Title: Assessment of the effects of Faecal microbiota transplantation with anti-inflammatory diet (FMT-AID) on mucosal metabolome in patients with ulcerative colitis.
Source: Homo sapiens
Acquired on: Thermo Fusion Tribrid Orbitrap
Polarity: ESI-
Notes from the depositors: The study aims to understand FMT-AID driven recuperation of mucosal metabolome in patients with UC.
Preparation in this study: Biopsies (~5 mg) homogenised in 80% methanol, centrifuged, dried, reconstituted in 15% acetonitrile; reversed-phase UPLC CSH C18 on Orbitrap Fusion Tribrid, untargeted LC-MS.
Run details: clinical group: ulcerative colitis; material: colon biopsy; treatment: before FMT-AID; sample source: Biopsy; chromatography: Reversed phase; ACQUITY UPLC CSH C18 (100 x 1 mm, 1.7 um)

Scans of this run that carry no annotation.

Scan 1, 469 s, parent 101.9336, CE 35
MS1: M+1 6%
strong (>30%): 59.9796 70.0380 100.1008

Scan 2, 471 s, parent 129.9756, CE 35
strong (>30%): 61.9881
weak (<5%): 88.0402 100.9335

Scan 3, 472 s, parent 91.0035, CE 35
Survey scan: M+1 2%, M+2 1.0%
strong (>30%): 54.4453 63.1207 66.6564 80.7537 87.0921

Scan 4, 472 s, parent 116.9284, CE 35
strong (>30%): 99.9255 116.9282
medium (5-30%): 73.0293
weak (<5%): 100.9257

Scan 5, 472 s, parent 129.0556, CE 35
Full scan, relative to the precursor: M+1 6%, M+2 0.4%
strong (>30%): 98.9389
medium (5-30%): 61.9881 85.0291 97.9312 129.0555
weak (<5%): 61.0348 102.8613

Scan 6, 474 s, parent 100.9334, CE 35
strong (>30%): 83.9307 100.9333

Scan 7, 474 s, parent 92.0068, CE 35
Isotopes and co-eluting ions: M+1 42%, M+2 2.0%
strong (>30%): 52.3190 59.3692 72.3864 78.9042 83.3094 89.3311

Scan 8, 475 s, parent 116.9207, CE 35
strong (>30%): 99.9255
medium (5-30%): 73.0292

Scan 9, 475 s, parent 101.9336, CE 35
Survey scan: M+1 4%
strong (>30%): 56.7310 70.7277

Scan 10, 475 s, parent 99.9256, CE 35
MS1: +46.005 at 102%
strong (>30%): 56.7016 64.3922 72.2665 75.4407 82.2140 83.8024 88.1118 88.7058

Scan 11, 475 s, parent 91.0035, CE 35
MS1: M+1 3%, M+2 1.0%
strong (>30%): 53.7527 55.5988 57.0263 63.8919 73.2763 79.5584

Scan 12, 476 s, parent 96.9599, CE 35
strong (>30%): 78.9587 79.9570 96.9598
weak (<5%): 64.9413 88.9167

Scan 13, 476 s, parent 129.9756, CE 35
strong (>30%): 61.9881
medium (5-30%): 100.9335
weak (<5%): 88.0402

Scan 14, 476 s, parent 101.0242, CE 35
strong (>30%): 83.9305 86.0225

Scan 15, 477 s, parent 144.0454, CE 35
strong (>30%): 100.9333 144.0454
medium (5-30%): 85.9687 94.9295 99.9255 141.9745

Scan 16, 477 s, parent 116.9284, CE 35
strong (>30%): 99.9255 116.9282
medium (5-30%): 73.0292

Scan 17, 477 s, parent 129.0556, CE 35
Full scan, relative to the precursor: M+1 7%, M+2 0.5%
strong (>30%): 98.9389
medium (5-30%): 61.9881 85.0292 129.0552

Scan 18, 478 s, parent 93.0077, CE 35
strong (>30%): 50.0848 51.7701 55.2996 58.1154 59.1713 60.0487 60.3094 64.9368 72.6351 85.5456

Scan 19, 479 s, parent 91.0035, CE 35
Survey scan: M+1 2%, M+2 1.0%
strong (>30%): 51.7435 53.9737 60.3097 78.4103

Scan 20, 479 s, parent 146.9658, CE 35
strong (>30%): 61.9880
weak (<5%): 102.9319

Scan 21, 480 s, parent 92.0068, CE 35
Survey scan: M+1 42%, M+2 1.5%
strong (>30%): 50.1861 54.4329 58.5751 63.8436 64.0102 70.0865 75.1724 85.0533

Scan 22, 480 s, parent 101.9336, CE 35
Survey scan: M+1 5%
strong (>30%): 55.2835 56.7475 66.3964 84.9893 87.7067 88.6515 91.4427 92.5063 100.4208

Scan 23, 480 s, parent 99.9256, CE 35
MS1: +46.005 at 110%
strong (>30%): 61.2630 66.4697 76.4337 81.3312 85.2831 95.4485 99.9255

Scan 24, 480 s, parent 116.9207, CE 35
strong (>30%): 99.9255
weak (<5%): 73.0293 100.9255

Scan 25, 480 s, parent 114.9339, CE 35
strong (>30%): 97.9310 114.9337
medium (5-30%): 88.9747 99.0408

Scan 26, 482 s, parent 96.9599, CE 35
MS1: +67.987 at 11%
strong (>30%): 78.9587 79.9571 96.9598
weak (<5%): 85.8772 94.9405

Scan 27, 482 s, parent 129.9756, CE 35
strong (>30%): 61.9881
medium (5-30%): 100.9333
weak (<5%): 88.0402

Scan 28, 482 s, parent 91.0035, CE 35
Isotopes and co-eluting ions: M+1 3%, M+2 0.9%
strong (>30%): 53.8150 56.8265 70.4510 86.9976 89.0403

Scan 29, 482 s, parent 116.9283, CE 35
strong (>30%): 99.9255 116.9282
medium (5-30%): 73.0292

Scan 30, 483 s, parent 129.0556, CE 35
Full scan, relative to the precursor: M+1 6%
strong (>30%): 98.9388
medium (5-30%): 61.9881 97.9311 129.0555
weak (<5%): 84.9386 85.0293

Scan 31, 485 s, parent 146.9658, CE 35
strong (>30%): 61.9881
medium (5-30%): 102.9317

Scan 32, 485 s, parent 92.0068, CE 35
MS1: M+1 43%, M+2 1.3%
strong (>30%): 56.2827 57.8697 59.6853 61.9533 64.5547 71.5381 79.2802 90.2875 90.4631

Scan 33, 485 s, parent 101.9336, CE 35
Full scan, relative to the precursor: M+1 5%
strong (>30%): 55.8228 59.1911 60.8573 65.8397 68.7981 71.7425 73.0292 73.1070 80.2599 100.2455

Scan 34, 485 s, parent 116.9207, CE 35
strong (>30%): 99.9255
weak (<5%): 73.0292 100.9257

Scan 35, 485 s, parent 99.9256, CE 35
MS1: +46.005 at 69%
strong (>30%): 70.6986 77.7660 80.5031 87.1713

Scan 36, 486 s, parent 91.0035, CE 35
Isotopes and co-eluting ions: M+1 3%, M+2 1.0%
strong (>30%): 62.3998 67.8733

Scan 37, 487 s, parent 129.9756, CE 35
strong (>30%): 61.9881
medium (5-30%): 100.9332
weak (<5%): 88.0401

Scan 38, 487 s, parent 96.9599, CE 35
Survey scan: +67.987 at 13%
strong (>30%): 78.9587 79.9571 96.9598
weak (<5%): 55.4082 75.1153 82.3978 89.5660 90.4176

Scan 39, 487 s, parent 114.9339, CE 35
strong (>30%): 97.9310 114.9337
medium (5-30%): 59.0136 59.0190

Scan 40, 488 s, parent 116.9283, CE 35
strong (>30%): 99.9255 116.9282
medium (5-30%): 73.0292

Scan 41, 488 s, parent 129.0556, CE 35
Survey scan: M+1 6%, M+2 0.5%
strong (>30%): 98.9389
medium (5-30%): 61.9881 85.0292 97.9310 129.0554

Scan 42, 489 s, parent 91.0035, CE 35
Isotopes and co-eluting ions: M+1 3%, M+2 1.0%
strong (>30%): 51.0336 54.7527 57.4457 59.5936 61.2215 68.6845 76.5896

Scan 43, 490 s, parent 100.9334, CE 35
strong (>30%): 100.9332
medium (5-30%): 50.9903 83.0361 83.9308

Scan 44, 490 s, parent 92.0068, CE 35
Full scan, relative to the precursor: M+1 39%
strong (>30%): 50.2763 52.3185 57.2332 65.4411 68.3667 74.1370 74.1907 83.2695 84.1781

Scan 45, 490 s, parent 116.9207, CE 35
strong (>30%): 99.9255
weak (<5%): 73.0291

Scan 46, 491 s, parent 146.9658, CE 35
strong (>30%): 61.9881
weak (<5%): 73.0466 102.9318

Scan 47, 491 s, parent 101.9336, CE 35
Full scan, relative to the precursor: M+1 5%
strong (>30%): 51.8932 53.3710 54.3910 69.2631 70.6254 71.6145 76.9300 81.7566 82.6950 83.9305

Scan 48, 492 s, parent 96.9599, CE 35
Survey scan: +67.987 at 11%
strong (>30%): 78.9588 79.9570 96.9598
weak (<5%): 50.2721 51.8665 57.8102 71.2354 74.5843 89.6403

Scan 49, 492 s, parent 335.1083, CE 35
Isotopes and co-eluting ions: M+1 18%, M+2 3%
strong (>30%): 100.9333 130.9440 142.1215 180.1590 243.8797 261.8906

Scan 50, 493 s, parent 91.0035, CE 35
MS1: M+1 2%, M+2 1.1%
strong (>30%): 53.8561 59.8706 60.2737 73.5609 88.4538 88.5592 88.6293

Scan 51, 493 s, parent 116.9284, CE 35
strong (>30%): 99.9255 116.9282
weak (<5%): 73.0291 100.9256

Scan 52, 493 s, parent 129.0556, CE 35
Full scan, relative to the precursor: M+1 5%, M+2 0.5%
strong (>30%): 98.9389
medium (5-30%): 61.9881 85.0292 97.9309 129.0556
weak (<5%): 82.0334 106.0665 113.0715

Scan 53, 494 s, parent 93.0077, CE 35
strong (>30%): 53.2510 57.2037 64.5827 67.3497 68.1463 72.1183 77.7069 79.4078 80.9295 82.8961

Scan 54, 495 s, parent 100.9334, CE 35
strong (>30%): 83.9307 100.9334
medium (5-30%): 59.9542 73.0292

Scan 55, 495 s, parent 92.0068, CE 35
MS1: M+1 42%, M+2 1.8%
strong (>30%): 55.3353

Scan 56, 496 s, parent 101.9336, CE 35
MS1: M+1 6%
strong (>30%): 50.8777 72.6720 77.5676

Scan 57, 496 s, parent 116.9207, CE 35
strong (>30%): 99.9255
medium (5-30%): 73.0292
weak (<5%): 100.9257

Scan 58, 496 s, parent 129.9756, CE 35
strong (>30%): 61.9881
medium (5-30%): 88.0402 100.9332

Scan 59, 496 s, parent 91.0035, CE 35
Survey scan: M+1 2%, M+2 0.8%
strong (>30%): 52.9515 54.7878 60.0151 61.2189 63.5240 79.0299

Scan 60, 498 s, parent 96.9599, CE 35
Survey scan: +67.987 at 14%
strong (>30%): 78.9588 79.9570 96.9598
weak (<5%): 74.0801 76.9682

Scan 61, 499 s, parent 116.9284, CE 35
strong (>30%): 99.9255 116.9282
medium (5-30%): 73.0292
weak (<5%): 100.9256

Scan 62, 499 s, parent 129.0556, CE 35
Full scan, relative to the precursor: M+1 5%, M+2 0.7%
strong (>30%): 98.9389
medium (5-30%): 97.9309 129.0554
weak (<5%): 81.9362 84.0934 85.0293 117.9235

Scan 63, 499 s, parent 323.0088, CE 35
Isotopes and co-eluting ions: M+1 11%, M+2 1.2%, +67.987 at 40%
strong (>30%): 146.9608 146.9973 174.9922
medium (5-30%): 118.9659
weak (<5%): 144.9816 160.9765

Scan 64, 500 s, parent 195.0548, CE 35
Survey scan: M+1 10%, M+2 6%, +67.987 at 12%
strong (>30%): 104.9287
medium (5-30%): 57.0188 89.0244 120.0698 121.0294 122.0326 132.9351 162.1705

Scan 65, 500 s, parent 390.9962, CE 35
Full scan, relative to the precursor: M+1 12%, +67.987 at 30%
strong (>30%): 146.9609 174.9922
medium (5-30%): 118.9660 146.9973 174.9558 323.0080
weak (<5%): 99.0447 149.9702 149.9813 149.9918

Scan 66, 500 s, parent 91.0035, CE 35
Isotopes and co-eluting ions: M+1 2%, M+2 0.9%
strong (>30%): 58.0444 65.9107

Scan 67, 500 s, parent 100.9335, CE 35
strong (>30%): 83.9305 100.9333
medium (5-30%): 58.9510

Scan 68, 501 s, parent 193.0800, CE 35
strong (>30%): 121.0292 121.0656
medium (5-30%): 75.0237 102.9333 119.0499 147.0085 149.0605
weak (<5%): 107.0499 134.0370 147.0448

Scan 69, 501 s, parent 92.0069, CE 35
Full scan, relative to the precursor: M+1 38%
strong (>30%): 51.5061 57.3187 57.3445 59.7189 62.6028 64.5766 64.5785 65.5089 66.7532 67.8007

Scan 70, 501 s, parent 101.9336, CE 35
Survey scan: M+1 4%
strong (>30%): 88.4159

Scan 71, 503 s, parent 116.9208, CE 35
strong (>30%): 99.9255
weak (<5%): 73.0292 100.9256

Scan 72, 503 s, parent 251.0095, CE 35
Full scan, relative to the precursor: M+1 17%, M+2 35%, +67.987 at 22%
strong (>30%): 74.9616 79.9571 80.9650 102.9930 111.9701 193.0504 243.0478
medium (5-30%): 100.9746 113.0572

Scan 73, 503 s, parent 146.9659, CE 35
strong (>30%): 61.9881
weak (<5%): 102.9316

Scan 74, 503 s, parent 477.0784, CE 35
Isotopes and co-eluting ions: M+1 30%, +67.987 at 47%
strong (>30%): 193.0505
medium (5-30%): 73.8984 86.0733 102.9334 159.1583 213.0043 261.0375 440.2715

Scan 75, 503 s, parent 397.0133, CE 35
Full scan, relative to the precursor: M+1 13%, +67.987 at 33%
strong (>30%): 112.9853 193.0507 261.0374
medium (5-30%): 102.9333 121.0295 121.0657 146.9229 149.9801 150.0000 209.0797

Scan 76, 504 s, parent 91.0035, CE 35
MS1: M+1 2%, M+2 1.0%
strong (>30%): 71.6749 77.2948 82.2777

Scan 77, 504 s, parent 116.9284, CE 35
strong (>30%): 99.9255 116.9282
weak (<5%): 73.0292 100.9255

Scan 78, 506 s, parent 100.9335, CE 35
strong (>30%): 83.9306 100.9333
medium (5-30%): 57.1036 57.4617 59.7576 65.8398

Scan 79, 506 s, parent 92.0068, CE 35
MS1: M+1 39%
strong (>30%): 52.2629 56.3277 70.7924 74.6910 82.8072

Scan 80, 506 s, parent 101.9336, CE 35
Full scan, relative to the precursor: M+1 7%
strong (>30%): 50.9958 52.3743 52.5162 60.5713 64.5361 80.6659

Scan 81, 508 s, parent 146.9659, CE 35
strong (>30%): 61.9881
weak (<5%): 102.9318

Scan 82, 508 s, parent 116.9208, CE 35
strong (>30%): 99.9255
medium (5-30%): 73.0292
weak (<5%): 100.9257

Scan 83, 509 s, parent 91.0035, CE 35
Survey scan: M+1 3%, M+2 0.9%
strong (>30%): 51.2647 53.8080 57.7266 58.2041 63.8454 69.0513 71.0514 75.8855 86.5588

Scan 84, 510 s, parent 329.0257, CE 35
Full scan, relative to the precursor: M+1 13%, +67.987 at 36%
strong (>30%): 102.9333 146.9231 193.0499
medium (5-30%): 62.0499 73.0818 75.0086 85.9816 100.9333

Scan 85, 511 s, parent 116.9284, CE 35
strong (>30%): 99.9255 116.9282
weak (<5%): 73.0292 100.9256

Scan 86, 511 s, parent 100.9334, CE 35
strong (>30%): 83.9306 100.9334
medium (5-30%): 58.8628 61.6048 78.3797 80.4532

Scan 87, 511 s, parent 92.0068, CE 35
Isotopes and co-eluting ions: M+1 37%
strong (>30%): 50.2266 55.9845 65.9428 67.3704 80.5115 87.7335

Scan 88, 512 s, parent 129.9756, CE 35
strong (>30%): 61.9881
medium (5-30%): 100.9333
weak (<5%): 88.0401

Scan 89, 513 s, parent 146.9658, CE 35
strong (>30%): 61.9881
medium (5-30%): 102.9318

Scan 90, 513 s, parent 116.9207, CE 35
strong (>30%): 99.9255
weak (<5%): 73.0293 100.9256

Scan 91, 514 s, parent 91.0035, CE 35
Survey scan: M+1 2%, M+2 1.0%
strong (>30%): 51.7483 52.9255 59.3256 68.4527 69.1994 80.3210

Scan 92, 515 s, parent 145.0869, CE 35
strong (>30%): 100.9333
medium (5-30%): 99.9255
weak (<5%): 83.9305 99.0814

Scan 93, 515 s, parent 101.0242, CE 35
strong (>30%): 57.0343 83.9306

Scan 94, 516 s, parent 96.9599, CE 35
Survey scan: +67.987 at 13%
strong (>30%): 78.9587 79.9571 96.9598
weak (<5%): 55.6072 56.8108 58.3083 85.4786

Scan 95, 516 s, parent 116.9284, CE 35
strong (>30%): 99.9255 116.9282
weak (<5%): 73.0292 100.9256

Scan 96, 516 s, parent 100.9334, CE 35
strong (>30%): 83.9307 100.9334
medium (5-30%): 84.1026

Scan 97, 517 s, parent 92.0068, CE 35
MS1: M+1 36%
strong (>30%): 55.6230 67.4060 77.6164 80.2579 90.1519

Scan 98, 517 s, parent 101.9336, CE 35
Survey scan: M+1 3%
strong (>30%): 51.2812 52.2862 59.5156 59.9193 72.8392 74.5060 94.7572

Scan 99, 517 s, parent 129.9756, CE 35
strong (>30%): 61.9881
medium (5-30%): 100.9333
weak (<5%): 88.0400

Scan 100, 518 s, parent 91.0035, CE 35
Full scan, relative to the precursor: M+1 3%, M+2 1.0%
strong (>30%): 54.4554 55.4296 56.2153 63.4605 77.1693
